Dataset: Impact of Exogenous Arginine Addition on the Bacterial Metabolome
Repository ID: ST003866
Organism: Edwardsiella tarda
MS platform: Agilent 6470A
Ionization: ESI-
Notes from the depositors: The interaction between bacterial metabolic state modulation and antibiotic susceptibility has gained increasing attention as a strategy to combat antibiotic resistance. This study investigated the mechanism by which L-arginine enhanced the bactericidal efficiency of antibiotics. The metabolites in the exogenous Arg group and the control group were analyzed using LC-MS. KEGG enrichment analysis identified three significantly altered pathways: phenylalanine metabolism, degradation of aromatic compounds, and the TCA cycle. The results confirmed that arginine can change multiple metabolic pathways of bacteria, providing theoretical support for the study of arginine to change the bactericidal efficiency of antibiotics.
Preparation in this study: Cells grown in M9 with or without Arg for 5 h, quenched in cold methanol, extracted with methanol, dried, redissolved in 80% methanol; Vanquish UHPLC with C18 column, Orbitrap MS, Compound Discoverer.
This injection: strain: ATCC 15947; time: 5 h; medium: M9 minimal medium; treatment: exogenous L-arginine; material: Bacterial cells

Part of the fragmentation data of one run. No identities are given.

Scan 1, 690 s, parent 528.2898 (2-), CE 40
• 78.9578; 145
• 152.9946; 276
• 174.9555; 176
• 221.0752; 213
• 267.2328; 999
• 268.2365; 99
• 391.8622; 80
• 460.7996; 89
• 528.2894; 242
• 789.3538; 151

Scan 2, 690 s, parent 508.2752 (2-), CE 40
• 78.9579; 34
• 146.9600; 467
• 152.9945; 45
• 174.9551; 999
• 218.1462; 111
• 227.2007; 73
• 267.2318; 72
• 304.9137; 972
• 372.9014; 113
• 508.2801; 39

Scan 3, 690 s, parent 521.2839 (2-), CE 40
• 112.9843; 999
• 146.9599; 303
• 152.9949; 397
• 174.9553; 501
• 217.6473; 732
• 248.9601; 406
• 253.2175; 382
• 267.2322; 554
• 304.9144; 528
• 521.2903; 226

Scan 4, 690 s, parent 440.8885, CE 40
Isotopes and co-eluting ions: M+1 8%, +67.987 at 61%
• 118.9651; 77
• 146.9601; 670
• 160.9762; 23
• 174.9552; 999
• 304.9138; 941

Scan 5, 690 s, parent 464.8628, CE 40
• 78.9577; 125
• 100.9322; 51
• 115.9192; 138
• 130.9436; 69
• 196.0373; 60
• 248.9011; 70
• 260.9018; 121
• 267.2327; 999
• 268.2362; 106
• 328.8899; 49

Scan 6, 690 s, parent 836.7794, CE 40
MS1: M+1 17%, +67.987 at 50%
• 102.0778; 44
• 146.9602; 536
• 174.9551; 999
• 248.2652; 54
• 304.9137; 574
• 305.0058; 44
• 434.8719; 210
• 564.8306; 410
• 632.8281; 62

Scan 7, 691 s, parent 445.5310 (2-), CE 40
• 78.9579; 315
• 110.9746; 225
• 146.9604; 356
• 150.9524; 310
• 174.9552; 999
• 178.9479; 558
• 218.1295; 611
• 240.9337; 273
• 242.9441; 183
• 308.9070; 940

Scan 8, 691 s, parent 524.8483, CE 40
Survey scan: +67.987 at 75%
• 78.9578; 212
• 146.9600; 479
• 152.9947; 252
• 174.9552; 999
• 227.2010; 184
• 267.2318; 128
• 295.2639; 169
• 296.2665; 489
• 304.9142; 397
• 320.8862; 162

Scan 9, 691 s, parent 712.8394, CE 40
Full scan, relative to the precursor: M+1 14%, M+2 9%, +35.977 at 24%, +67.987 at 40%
• 118.9648; 29
• 146.9601; 514
• 148.8407; 21
• 174.9292; 29
• 174.9551; 999
• 242.9433; 37
• 304.9137; 795
• 372.9010; 266
• 440.8892; 229

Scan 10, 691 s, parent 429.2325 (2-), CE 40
• 78.9579; 311
• 115.9194; 152
• 152.9951; 584
• 164.9257; 124
• 165.7982; 124
• 218.7526; 215
• 218.7780; 999
• 227.2011; 266
• 267.2328; 373
• 408.9888; 122

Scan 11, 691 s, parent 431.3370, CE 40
• 130.9826; 120
• 136.9314; 441
• 146.9601; 333
• 158.9777; 285
• 164.9264; 999
• 174.9550; 455
• 218.1020; 501
• 226.9657; 180
• 294.8845; 671
• 304.9131; 372

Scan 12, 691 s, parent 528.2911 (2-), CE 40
• 78.9576; 195
• 146.9599; 86
• 152.9946; 389
• 174.9551; 179
• 217.6680; 543
• 267.2327; 999
• 268.2362; 98
• 391.8618; 124
• 528.2935; 219
• 789.3538; 113

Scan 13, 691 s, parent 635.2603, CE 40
• 78.9578; 999
• 136.9313; 181
• 146.9602; 337
• 152.9948; 581
• 164.9263; 459
• 171.0052; 392
• 174.9549; 862
• 294.8843; 330
• 304.9135; 514
• 635.2592; 241

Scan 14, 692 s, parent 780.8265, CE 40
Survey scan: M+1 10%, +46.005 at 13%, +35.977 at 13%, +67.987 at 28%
• 115.9202; 49
• 118.9653; 52
• 146.9599; 458
• 174.9550; 999
• 219.1041; 260
• 219.1300; 109
• 304.9141; 637
• 372.9024; 221
• 440.8882; 325

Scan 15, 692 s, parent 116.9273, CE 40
• 99.9245; 177
• 100.9246; 42
• 116.9276; 999

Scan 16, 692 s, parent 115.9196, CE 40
• 99.9245; 279
• 100.9246; 14
• 115.9196; 999

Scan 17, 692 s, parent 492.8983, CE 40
• 78.9578; 300
• 146.9599; 525
• 152.9944; 384
• 158.9767; 323
• 164.9260; 781
• 174.9549; 899
• 227.2009; 383
• 267.2324; 790
• 288.9356; 999
• 294.8835; 480

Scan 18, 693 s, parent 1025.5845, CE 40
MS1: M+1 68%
• 78.9578; 641
• 96.9684; 63
• 152.9948; 999
• 171.0058; 30
• 217.9076; 26
• 217.9338; 53
• 267.2327; 585
• 560.2988; 271
• 603.3427; 24
• 1025.5867; 319

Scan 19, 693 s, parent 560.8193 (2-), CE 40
• 146.9601; 379
• 152.9949; 313
• 164.9262; 827
• 174.9551; 999
• 218.2325; 439
• 267.2328; 346
• 288.9368; 725
• 294.8846; 448
• 304.9146; 226
• 424.8425; 637

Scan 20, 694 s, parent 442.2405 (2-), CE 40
• 146.9600; 667
• 147.9637; 174
• 152.9950; 232
• 174.9550; 999
• 175.9585; 617
• 253.2176; 132
• 267.2332; 192
• 304.9134; 394
• 305.9172; 941
• 306.9147; 229

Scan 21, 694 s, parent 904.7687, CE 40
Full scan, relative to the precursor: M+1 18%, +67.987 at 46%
• 78.9578; 175
• 146.9600; 499
• 152.9946; 325
• 161.9564; 58
• 174.9552; 999
• 304.9129; 674
• 434.8709; 130
• 564.8312; 339
• 574.2826; 185
• 632.8207; 129

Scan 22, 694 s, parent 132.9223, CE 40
• 100.9323; 61
• 115.9196; 999
• 116.9194; 83
• 117.9172; 54
• 132.9223; 109

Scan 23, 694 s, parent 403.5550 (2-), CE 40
• 78.9578; 999
• 96.9681; 71
• 130.9429; 60
• 134.0461; 344
• 158.9244; 85
• 267.2329; 168
• 336.0285; 53
• 382.5503; 48
• 403.5546; 135
• 728.1556; 66

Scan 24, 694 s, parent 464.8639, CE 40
• 78.9578; 117
• 100.9324; 44
• 115.9193; 110
• 130.9433; 66
• 196.0376; 47
• 248.9026; 52
• 260.9018; 107
• 267.2330; 999
• 268.2382; 70
• 328.8917; 41

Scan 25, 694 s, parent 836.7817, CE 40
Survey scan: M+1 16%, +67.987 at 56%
• 146.9601; 595
• 174.9553; 999
• 223.7775; 90
• 292.3148; 44
• 304.9135; 646
• 374.3965; 45
• 434.8724; 249
• 502.8651; 61
• 564.8306; 378
• 632.8134; 109

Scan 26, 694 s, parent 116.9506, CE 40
• 99.9246; 999
• 100.9247; 242
• 101.9226; 30
• 116.9481; 78

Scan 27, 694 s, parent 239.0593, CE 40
• 74.9894; 79
• 84.0770; 29
• 89.1021; 30
• 91.0207; 90
• 99.9247; 37
• 102.9556; 321
• 112.9843; 37
• 223.0028; 46
• 223.0279; 999
• 224.0284; 41

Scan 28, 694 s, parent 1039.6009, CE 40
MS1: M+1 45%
• 78.9578; 916
• 96.9685; 103
• 115.9195; 58
• 146.9607; 107
• 152.9948; 999
• 174.9550; 186
• 267.2327; 764
• 304.9141; 63
• 1007.5726; 466
• 1008.5865; 87

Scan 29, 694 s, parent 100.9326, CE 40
• 62.8883; 5
• 83.9296; 8
• 85.9994; 38
• 100.9324; 999

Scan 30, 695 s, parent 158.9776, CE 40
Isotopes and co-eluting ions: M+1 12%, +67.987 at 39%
• 70.9976; 79
• 86.9925; 145
• 99.9245; 67
• 102.9875; 388
• 114.9874; 85
• 115.9194; 38
• 130.9825; 999
• 131.9833; 46
• 144.9980; 24
• 158.9775; 69

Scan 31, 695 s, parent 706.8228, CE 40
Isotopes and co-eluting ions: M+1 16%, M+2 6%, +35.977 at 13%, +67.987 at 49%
• 118.9650; 41
• 146.9600; 517
• 174.9552; 999
• 276.9187; 24
• 304.9137; 595
• 304.9541; 21
• 434.8712; 665
• 502.8582; 113

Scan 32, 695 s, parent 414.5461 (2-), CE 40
• 78.9578; 367
• 120.9604; 134
• 146.9598; 86
• 148.9558; 336
• 174.9556; 157
• 217.8021; 304
• 222.9250; 98
• 250.9195; 207
• 278.9141; 999
• 346.8996; 63

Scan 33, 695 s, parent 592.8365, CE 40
• 78.9578; 236
• 146.9596; 142
• 152.9947; 515
• 174.9549; 282
• 279.2325; 999
• 280.2354; 110
• 304.9154; 109
• 320.8877; 48
• 415.2255; 83
• 461.2468; 46

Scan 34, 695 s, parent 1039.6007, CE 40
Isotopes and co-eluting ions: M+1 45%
• 78.9578; 999
• 96.9683; 80
• 152.9948; 994
• 174.9551; 201
• 224.8662; 65
• 253.2168; 39
• 267.2328; 794
• 304.9135; 43
• 1007.5773; 603
• 1008.5829; 66

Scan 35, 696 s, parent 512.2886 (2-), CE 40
• 78.9578; 121
• 152.9948; 301
• 174.9548; 40
• 221.6876; 31
• 267.2328; 999
• 268.2362; 80
• 308.9091; 37
• 512.2879; 264
• 603.3428; 65
• 757.3450; 130

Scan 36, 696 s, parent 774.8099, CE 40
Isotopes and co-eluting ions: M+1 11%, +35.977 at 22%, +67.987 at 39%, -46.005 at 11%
• 146.9602; 493
• 174.9552; 999
• 217.8353; 222
• 217.8621; 122
• 304.9135; 558
• 304.9495; 46
• 372.9023; 41
• 434.8712; 549
• 502.8598; 198
• 570.8500; 47

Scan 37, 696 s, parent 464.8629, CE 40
• 78.9578; 114
• 100.9324; 39
• 115.9197; 115
• 130.9430; 67
• 196.0380; 53
• 218.2233; 116
• 248.9020; 45
• 260.9019; 102
• 267.2328; 999
• 268.2369; 97

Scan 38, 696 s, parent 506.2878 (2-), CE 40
• 78.9578; 326
• 146.9605; 227
• 152.9949; 689
• 174.9552; 573
• 218.3174; 560
• 255.2323; 715
• 267.2328; 999
• 268.2366; 205
• 438.8635; 238
• 506.2878; 455

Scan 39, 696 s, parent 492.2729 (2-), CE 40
• 152.9946; 417
• 164.9263; 565
• 174.9555; 553
• 218.1456; 626
• 218.1718; 303
• 227.2012; 668
• 267.2329; 999
• 288.9366; 686
• 294.8838; 430
• 295.2641; 366

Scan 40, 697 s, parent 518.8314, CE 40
• 78.9577; 316
• 134.0455; 121
• 136.9319; 66
• 146.9599; 425
• 152.9947; 360
• 174.9550; 560
• 253.2162; 198
• 267.2328; 999
• 304.9142; 496
• 450.2664; 154

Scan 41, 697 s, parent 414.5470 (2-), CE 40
• 78.9578; 410
• 120.9610; 146
• 146.9603; 88
• 148.9559; 400
• 174.9548; 184
• 220.7381; 157
• 222.9243; 96
• 250.9193; 206
• 278.9143; 999
• 346.9034; 84

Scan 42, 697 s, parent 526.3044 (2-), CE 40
• 78.9579; 400
• 146.9603; 188
• 152.9946; 824
• 174.9551; 364
• 191.9456; 136
• 217.7123; 431
• 267.2330; 970
• 295.2640; 929
• 390.8562; 241
• 526.3030; 999

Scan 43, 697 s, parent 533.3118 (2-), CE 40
• 78.9578; 437
• 115.9193; 382
• 152.9948; 512
• 174.9548; 373
• 248.9019; 415
• 260.9015; 440
• 267.2324; 999
• 295.2629; 465
• 328.8894; 357
• 533.3136; 546

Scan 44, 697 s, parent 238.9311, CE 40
• 74.0839; 34
• 74.9897; 106
• 91.0208; 58
• 102.9555; 257
• 191.8053; 34
• 206.9981; 37
• 218.0270; 31
• 218.0726; 320
• 218.0991; 60
• 223.0277; 999

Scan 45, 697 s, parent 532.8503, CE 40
• 78.9577; 387
• 115.9195; 343
• 152.9949; 269
• 174.9554; 203
• 218.0536; 245
• 218.0932; 192
• 260.9021; 237
• 267.2329; 999
• 328.8903; 188
• 464.2769; 431

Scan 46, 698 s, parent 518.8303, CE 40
• 78.9575; 291
• 118.9650; 89
• 146.9601; 579
• 152.9947; 374
• 174.9554; 784
• 178.9478; 105
• 253.2173; 167
• 267.2328; 999
• 304.9132; 665
• 450.2613; 91

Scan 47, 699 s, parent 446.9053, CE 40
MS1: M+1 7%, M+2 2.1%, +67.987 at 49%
• 118.9653; 44
• 146.9601; 483
• 174.9552; 999
• 242.9430; 437
• 310.9325; 62

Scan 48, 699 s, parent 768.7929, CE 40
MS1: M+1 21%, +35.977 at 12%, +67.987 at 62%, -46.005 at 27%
• 118.9652; 40
• 146.9601; 559
• 174.9552; 999
• 189.2170; 27
• 248.9221; 26
• 270.8226; 28
• 304.9134; 631
• 434.8708; 236
• 564.8310; 371

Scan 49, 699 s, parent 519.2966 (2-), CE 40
• 78.9577; 173
• 146.9600; 321
• 152.9945; 370
• 174.9552; 544
• 220.9348; 70
• 267.2327; 999
• 268.2375; 54
• 304.9133; 406
• 519.2993; 154
• 771.3616; 128

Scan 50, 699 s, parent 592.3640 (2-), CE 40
• 146.9600; 116
• 152.9947; 452
• 174.9552; 279
• 218.3207; 144
• 267.2321; 43
• 279.2325; 999
• 280.2354; 120
• 304.9119; 111
• 415.2259; 87
• 592.3605; 79

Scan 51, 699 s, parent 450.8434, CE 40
• 78.9578; 169
• 118.9652; 87
• 146.9602; 400
• 152.9941; 106
• 174.9550; 487
• 178.9489; 85
• 253.2171; 999
• 254.2202; 89
• 282.2518; 177
• 304.9138; 476

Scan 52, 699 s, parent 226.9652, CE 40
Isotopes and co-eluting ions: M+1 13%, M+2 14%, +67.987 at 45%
• 70.9975; 70
• 86.9925; 127
• 102.9874; 173
• 114.9873; 151
• 130.9824; 899
• 131.9836; 28
• 142.9913; 32
• 158.9775; 999
• 159.9787; 52
• 219.8986; 103

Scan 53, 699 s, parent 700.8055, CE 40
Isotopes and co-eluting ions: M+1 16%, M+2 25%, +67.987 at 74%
• 118.9655; 43
• 146.9601; 534
• 174.9552; 999
• 219.1002; 64
• 219.1273; 61
• 304.9137; 511
• 434.8715; 296
• 564.8307; 230

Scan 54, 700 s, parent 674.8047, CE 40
• 78.9578; 130
• 110.9842; 109
• 148.9557; 135
• 174.9554; 108
• 255.2325; 390
• 256.2363; 276
• 267.2328; 999
• 268.2361; 906
• 278.9147; 188
• 538.8303; 145

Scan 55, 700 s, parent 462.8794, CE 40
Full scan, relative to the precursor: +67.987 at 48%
• 75.0826; 200
• 78.9578; 240
• 102.9475; 292
• 146.9599; 533
• 152.9945; 534
• 174.9548; 999
• 190.9272; 226
• 227.1989; 291
• 267.2330; 339
• 295.2639; 486

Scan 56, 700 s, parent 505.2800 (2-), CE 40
• 146.9600; 433
• 152.9944; 294
• 164.9262; 333
• 174.9550; 999
• 218.9153; 288
• 253.2172; 403
• 267.2323; 478
• 304.9135; 311
• 306.9140; 265
• 436.8730; 416

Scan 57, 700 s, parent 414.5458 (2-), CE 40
• 78.9578; 418
• 120.9609; 178
• 146.9603; 83
• 148.9559; 402
• 174.9552; 166
• 217.7183; 316
• 222.9243; 87
• 250.9194; 223
• 278.9142; 999
• 346.9011; 80

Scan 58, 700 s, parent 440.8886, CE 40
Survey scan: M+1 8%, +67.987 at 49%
• 118.9649; 79
• 146.9601; 691
• 160.9756; 20
• 174.9552; 999
• 304.9137; 976

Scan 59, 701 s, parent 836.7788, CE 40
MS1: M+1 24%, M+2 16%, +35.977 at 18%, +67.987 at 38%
• 118.9655; 48
• 146.9600; 517
• 174.9553; 999
• 218.1285; 467
• 295.2125; 48
• 304.9135; 720
• 434.8738; 214
• 502.8574; 57
• 564.8314; 355
• 632.8279; 59

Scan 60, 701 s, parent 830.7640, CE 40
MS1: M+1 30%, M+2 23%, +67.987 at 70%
• 78.9578; 126
• 146.9599; 488
• 174.9550; 999
• 220.0907; 247
• 220.1174; 116
• 304.9146; 587
• 434.8089; 67
• 434.8665; 283
• 564.8355; 195
• 694.7878; 75
